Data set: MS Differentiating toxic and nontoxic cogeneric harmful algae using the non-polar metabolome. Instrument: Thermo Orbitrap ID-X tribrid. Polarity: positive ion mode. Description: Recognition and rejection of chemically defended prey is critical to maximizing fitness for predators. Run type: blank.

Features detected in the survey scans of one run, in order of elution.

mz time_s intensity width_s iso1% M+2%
400.306 59 7.6e4 16 - -
488.358 59 6.2e4 17 - -
309.206 59 5.7e4 12 - -
628.426 59 5.4e4 3 - -
173.165 59 5.1e4 3 - -
273.254 59 2.2e5 4 15 -
514.358 59 1.3e5 4 29 46
484.327 59 1.1e5 12 - -
175.148 59 7.2e4 5 - -
632.458 59 5.8e4 4 - -
246.206 59 5.7e4 4 - -
554.369 59 5.5e4 11 - -
313.120 59 5.2e4 2 - -
325.201 59 5.2e4 13 - -
465.215 59 5.1e4 2 - -
486.342 60 1.1e5 16 37 -
245.205 60 7.0e4 3 - -
558.364 60 7.0e4 11 - -
526.374 60 6.3e4 21 - -
468.332 60 6.2e4 15 - -
271.227 60 5.4e4 7 - -
315.301 60 5.3e4 4 - -
552.353 60 3.9e5 4 34 -
524.322 60 3.0e5 4 30 -
279.093 60 1.5e5 3 - -
430.293 60 9.0e4 2 - -
298.977 60 8.9e4 3 - -
309.254 60 8.6e4 3 - -
544.406 60 6.3e4 4 - -
388.246 60 5.5e4 3 - -
343.188 61 4.5e5 3 16 -
285.254 61 1.2e5 3 - -
432.238 61 1.1e5 5 28 -
483.353 61 9.2e4 5 - -
381.311 61 8.5e4 6 - -
470.348 61 8.5e4 18 - -
372.358 61 8.0e4 2 - -
444.308 61 6.6e4 3 - -
412.306 61 6.3e4 11 - -
386.374 61 6.3e4 2 - -
556.384 61 5.6e4 13 - -
529.277 61 5.1e4 3 - -
498.364 61 4.8e5 3 21 13
528.411 61 1.8e5 4 31 -
426.306 61 1.8e5 3 - -
505.335 61 1.4e5 3 27 -
386.290 61 9.2e4 16 41 -
563.334 61 7.7e4 5 34 -
496.327 61 7.6e4 10 - -
398.311 61 7.0e4 3 - -
521.287 61 6.0e4 6 - -
428.337 61 5.4e4 11 - -
632.363 61 5.2e4 4 - -
281.253 62 9.8e4 3 - -
320.125 62 8.5e4 3 - -
414.321 62 6.1e4 25 - -
429.286 62 1.6e5 3 - -
328.166 62 1.4e5 3 24 -
415.270 62 1.3e5 3 25 -
358.231 62 1.0e5 3 29 -
283.167 62 5.9e4 3 - -
572.400 63 1.9e5 4 22 -
373.303 64 1.2e5 3 - -
616.427 64 6.3e4 5 - -
394.283 64 8.9e4 2 - -
514.374 64 5.7e4 25 - -
534.306 64 5.1e4 3 - -
258.206 64 5.0e4 4 - -
285.290 65 3.8e5 3 18 -
449.349 65 3.6e5 3 20 -
838.616 65 1.7e5 2 33 -
852.632 65 1.5e5 3 62 -
491.396 65 1.2e5 3 45 -
340.212 65 9.6e4 4 - -
422.314 65 7.3e4 3 - -
317.161 65 6.4e4 3 - -
225.196 65 4.6e5 3 13 -
822.542 65 8.3e4 3 - -
502.350 65 7.9e4 4 - -
453.369 65 6.8e4 3 - -
380.280 65 6.5e4 4 - -
524.358 65 5.8e4 18 - -
582.400 65 5.3e4 7 - -
346.222 66 2.9e5 3 30 -
734.490 66 2.7e5 4 37 -
484.348 66 2.4e5 4 32 -
778.516 66 2.1e5 3 28 -
586.452 66 1.9e5 4 37 -
415.245 66 1.8e5 3 34 -
563.376 66 1.3e5 4 27 -
318.191 66 1.2e5 3 - -
228.269 66 1.2e5 3 - -
413.230 66 5.8e4 4 - -
484.363 66 5.5e4 19 - -
718.495 66 5.1e4 3 - -
690.463 66 5.3e5 3 41 -
556.406 66 4.8e5 3 25 -
462.270 66 1.8e5 2 17 -
240.232 66 1.4e5 3 - -
467.225 66 1.1e5 4 - -
456.353 66 1.1e5 4 28 -
215.158 66 8.0e4 3 - -
458.288 66 7.4e4 3 - -
376.357 66 7.4e4 11 - -
231.153 66 7.4e4 3 - -
301.165 66 6.7e4 2 - -
371.183 66 6.6e4 2 - -
532.347 66 6.4e4 7 - -
500.335 66 6.3e4 4 - -
460.303 66 6.1e4 3 - -
416.241 66 5.1e4 3 - -
490.301 67 3.5e5 3 29 -
354.261 67 8.4e4 4 - -
186.222 67 6.2e4 4 - -
498.364 67 3.7e5 3 19 -
630.442 67 2.6e5 5 30 -
586.416 67 1.6e5 4 - -
387.235 67 1.4e5 3 - -
343.209 67 1.1e5 3 - -
800.604 67 1.1e5 3 38 -
674.469 67 8.4e4 5 30 -
322.259 67 8.3e4 4 - -
814.619 67 6.0e4 2 - -
628.427 67 5.2e4 5 - -
454.338 68 4.5e5 3 25 -
321.227 68 2.5e5 3 - -
338.254 68 2.4e5 3 15 -
171.138 68 1.8e5 3 - -
319.093 68 1.7e5 7 28 -
365.253 68 1.6e5 3 - -
702.494 68 1.5e5 2 - -
500.301 68 9.1e4 4 41 -
431.261 68 8.1e4 3 - -
474.268 68 6.7e4 4 - -
402.321 68 5.1e4 15 - -
504.276 69 5.3e5 4 32 -
295.118 69 2.0e5 3 - -
528.313 69 1.8e5 4 34 27
446.254 69 1.8e5 4 30 -
397.201 69 1.7e5 4 21 -
374.342 69 1.4e5 12 33 -
846.442 69 1.2e5 3 69 -
529.308 69 7.5e4 3 - -
485.245 69 6.9e4 3 - -
546.323 69 6.4e4 3 - -
348.290 69 5.4e4 4 - -
474.285 69 3.1e5 4 51 -
453.168 69 2.9e5 4 36 -
485.269 69 2.7e5 4 14 108
281.138 69 2.4e5 4 - -
173.448 69 1.2e5 9 - -
463.277 69 1.2e5 4 - -
529.327 69 1.1e5 3 - -
851.398 69 1.1e5 3 66 -
531.343 69 1.1e5 4 - -
358.295 69 1.0e5 6 - -
576.329 69 8.9e4 4 - -
219.187 69 7.5e4 3 - -
441.208 69 7.4e4 4 - -
482.348 69 5.8e4 21 - -
214.253 69 5.3e4 3 - -
473.264 70 2.5e5 4 - -
272.258 70 1.1e5 4 - -
658.468 70 8.1e4 3 - -
626.187 70 6.0e4 3 - -
485.265 70 5.7e4 4 - -
532.290 70 5.2e4 4 - -
244.264 70 4.6e5 3 15 -
348.326 70 2.4e5 4 - -
178.123 70 5.3e4 51 - -
528.389 70 5.3e4 29 - -
458.248 71 9.1e4 3 - -
331.131 71 9.0e4 3 - -
404.220 71 2.5e5 3 25 -
409.175 71 1.9e5 4 28 -
270.316 71 1.7e5 3 - -
327.008 71 1.1e5 3 - -
384.311 71 7.7e4 5 30 -
230.248 72 1.7e5 4 18 -
644.494 72 1.4e5 4 40 -
475.293 72 1.2e5 3 - -
167.013 72 8.0e4 17 - -
271.319 72 5.8e4 2 - -
614.447 72 4.1e5 4 26 -
542.390 72 2.8e5 4 26 -
294.127 72 1.6e5 3 - -
332.316 72 1.6e5 3 - -
360.181 72 1.4e5 3 - -
621.418 72 8.6e4 4 40 -
514.395 72 7.8e4 4 - -
290.296 72 5.3e4 2 - -
458.254 73 1.9e5 3 28 -
511.328 73 9.3e4 2 35 -
337.105 73 9.0e4 3 - -
302.269 73 7.1e4 3 - -
472.267 73 7.0e4 3 - -
341.172 73 6.9e4 2 - -
256.227 73 6.8e4 4 - -
281.078 73 5.9e4 2 - -
414.279 74 1.0e5 3 39 -
244.264 75 3.2e5 3 - -
688.484 75 1.6e5 5 34 -
304.285 75 8.9e4 9 23 -
732.511 75 5.6e4 4 - -
285.094 75 5.3e4 3 - -
194.118 75 1.6e5 6 22 -
346.256 76 2.2e5 3 27 -
344.243 76 6.3e4 3 - -
409.342 76 6.1e4 6 - -
446.275 76 1.7e5 4 25 -
851.398 76 7.4e4 4 51 -
417.218 76 6.8e4 3 25 -
451.230 77 1.2e5 3 25 -
516.353 77 8.3e4 3 32 -
509.312 77 5.3e4 3 - -
455.388 77 5.3e4 3 - -
530.369 77 5.2e4 6 - -
362.326 78 1.1e5 3 - -
375.213 78 6.4e4 3 - -
581.377 78 5.9e4 3 - -
426.343 78 5.3e4 5 - -
540.437 79 3.6e5 4 36 5
672.489 80 3.7e5 4 33 -
600.432 80 2.7e5 4 38 -
360.311 80 2.6e5 4 25 -
702.536 80 1.0e5 4 30 -
428.337 80 9.9e4 7 - -
679.460 80 7.2e4 4 38 -
278.248 80 6.4e4 5 - -
572.437 80 6.0e4 5 - -
414.240 80 1.4e5 3 23 -
348.326 80 1.0e5 3 - -
420.332 80 8.4e4 4 42 -
456.287 80 8.1e4 3 - -
542.288 80 7.7e4 5 40 -
470.303 80 5.8e4 3 - -
470.384 80 5.7e4 6 - -
412.327 80 5.7e4 4 - -
404.337 81 2.8e5 4 32 -
570.319 81 1.5e5 4 34 41
487.393 81 1.2e5 4 37 -
448.363 81 1.0e5 4 33 -
384.296 81 9.7e4 3 - -
473.377 81 9.7e4 4 30 -
376.306 81 8.4e4 4 25 -
373.249 81 8.0e4 3 - -
343.131 81 7.8e4 4 - -
424.363 81 7.8e4 3 - -
497.312 81 6.8e4 5 - -
328.191 81 5.1e4 3 - -
312.217 81 5.0e4 2 - -
382.316 81 4.5e5 3 23 -
286.274 81 9.2e4 3 - -
269.295 81 6.5e4 3 - -
746.526 83 1.8e5 4 28 -
294.243 83 7.3e4 4 - -
284.306 83 1.8e5 3 - -
696.430 83 9.2e4 16 - -
488.322 83 8.4e4 4 - -
260.219 83 7.0e4 3 - -
790.552 83 7.0e4 5 29 -
372.136 84 1.1e5 3 24 -
327.078 84 9.5e4 3 - -
800.604 84 7.7e4 4 - -
414.183 84 6.7e4 3 - -
412.321 84 5.3e4 3 - -
299.034 84 8.3e4 3 - -
229.227 84 7.6e4 4 - -
740.456 85 9.9e4 13 44 -
327.337 85 5.2e4 3 - -
413.230 85 2.0e5 3 15 -
194.118 85 1.7e5 20 - -
310.235 85 1.3e5 4 - -
784.482 85 9.2e4 11 42 -
547.324 85 5.3e4 15 - -
806.547 86 1.0e5 3 53 -
828.508 86 6.1e4 19 - -
372.311 86 5.8e4 13 - -
850.573 86 5.3e4 3 - -
762.521 86 1.9e5 4 34 -
313.321 86 1.6e5 3 21 -
465.408 86 9.5e4 6 - -
414.358 86 5.0e4 4 - -
718.495 87 3.2e5 3 37 -
737.502 87 9.5e4 4 35 -
760.578 87 8.5e4 5 54 -
374.342 87 6.2e4 3 - -
658.474 88 3.2e5 3 39 -
730.531 88 3.1e5 4 48 -
551.367 88 2.4e5 3 33 22
652.403 88 7.3e4 16 - -
484.384 88 5.3e4 4 - -
570.421 88 1.7e5 3 37 -
614.447 88 1.1e5 4 37 -
286.274 88 9.2e4 4 - -
408.347 88 7.5e4 4 - -
649.081 88 6.5e4 2 - -
451.393 88 6.4e4 6 - -
398.326 88 5.6e4 9 - -
256.300 88 5.6e4 2 - -
366.300 89 6.8e4 6 - -
368.316 89 6.2e4 7 - -
482.369 89 2.9e5 3 27 -
526.395 89 2.5e5 3 38 -
442.259 89 2.1e5 3 31 23
484.306 89 1.9e5 3 29 25
268.264 89 1.3e5 3 - -
331.241 89 1.3e5 3 - -
512.285 89 8.7e4 3 - -
294.243 89 8.5e4 4 - -
415.267 89 8.1e4 3 - -
798.531 89 7.1e4 3 147 -
524.323 89 6.7e4 3 - -
567.390 89 6.7e4 3 45 -
497.312 89 6.5e4 3 - -
503.319 89 5.0e4 3 - -
525.344 90 4.9e5 3 31 -
366.285 90 2.7e5 3 22 -
349.258 90 2.0e5 3 - -
804.568 90 1.7e5 4 40 -
350.290 90 1.7e5 3 20 -
371.240 90 1.5e5 3 - -
199.169 90 1.4e5 3 - -
393.285 90 7.3e4 3 - -
813.328 90 6.0e4 4 - -
327.214 90 5.8e4 3 - -
609.408 90 2.5e5 3 33 -
452.352 90 2.2e5 3 40 -
776.518 90 1.1e5 4 86 -
302.305 90 5.8e4 3 - -
842.558 90 5.5e4 6 118 -
754.506 91 1.2e5 3 88 -
732.492 91 1.0e5 6 70 -
710.479 91 1.0e5 4 70 -
478.235 91 7.0e4 3 - -
384.311 91 6.8e4 4 - -
214.253 91 5.6e4 3 - -
228.269 91 5.5e4 4 - -
501.317 91 3.4e5 3 - -
457.279 91 3.1e5 3 - -
530.369 91 2.3e5 3 27 -
545.380 91 2.2e5 3 39 -
515.333 91 1.1e5 3 - -
495.236 91 1.1e5 3 - -
820.545 91 8.7e4 6 81 -
516.353 91 8.5e4 5 - -
488.322 91 8.4e4 4 - -
173.449 91 7.1e4 6 - -
626.418 91 6.0e4 3 - -
444.274 91 5.5e4 5 - -
374.327 92 1.4e5 3 34 -
300.290 92 8.2e4 3 - -
865.072 92 5.1e4 4 87 -
163.075 93 2.3e5 3 - -
365.136 93 1.8e5 3 23 -
430.259 93 1.7e5 3 28 -
343.154 93 1.6e5 4 19 -
366.292 93 6.0e4 4 - -
312.230 93 3.0e5 3 13 -
400.342 93 2.0e5 4 28 -
376.357 93 9.6e4 3 33 -
368.292 94 5.4e5 3 24 -
437.374 94 3.9e5 4 33 -
211.109 94 1.9e5 3 - -
718.437 94 1.4e5 3 43 -
690.406 94 1.2e5 3 39 -
524.479 94 1.0e5 4 36 -
442.389 94 7.3e4 5 37 -
538.494 94 6.9e4 3 - -
482.432 94 6.7e4 3 - -
459.356 94 5.2e4 3 - -
374.342 94 3.0e5 4 37 -
487.393 94 2.2e5 5 34 -
272.295 94 2.2e5 3 20 -
357.147 94 2.1e5 4 20 -
515.424 94 1.3e5 6 41 -
500.335 94 9.9e4 3 33 -
795.544 94 8.3e4 4 - -
436.342 94 5.9e4 14 - -
695.361 94 5.8e4 4 - -
484.400 94 5.5e4 25 - -
344.316 94 5.2e4 5 - -
501.409 95 3.5e5 5 33 -
788.573 95 2.9e5 4 48 -
716.516 95 2.6e5 4 36 6
280.264 95 2.4e5 3 16 -
343.332 95 2.0e5 3 20 -
460.342 95 1.2e5 2 27 76
413.230 95 1.0e5 2 - -
352.321 95 9.0e4 12 - -
468.405 95 8.9e4 3 - -
818.620 95 8.3e4 4 40 -
514.350 95 8.3e4 3 - -
458.288 95 7.7e4 3 - -
542.426 95 6.4e4 4 - -
380.223 95 6.1e4 6 - -
426.358 95 6.1e4 6 33 -
579.398 95 5.9e4 3 - -
374.289 95 5.7e4 2 - -
425.135 95 5.4e4 6 - -
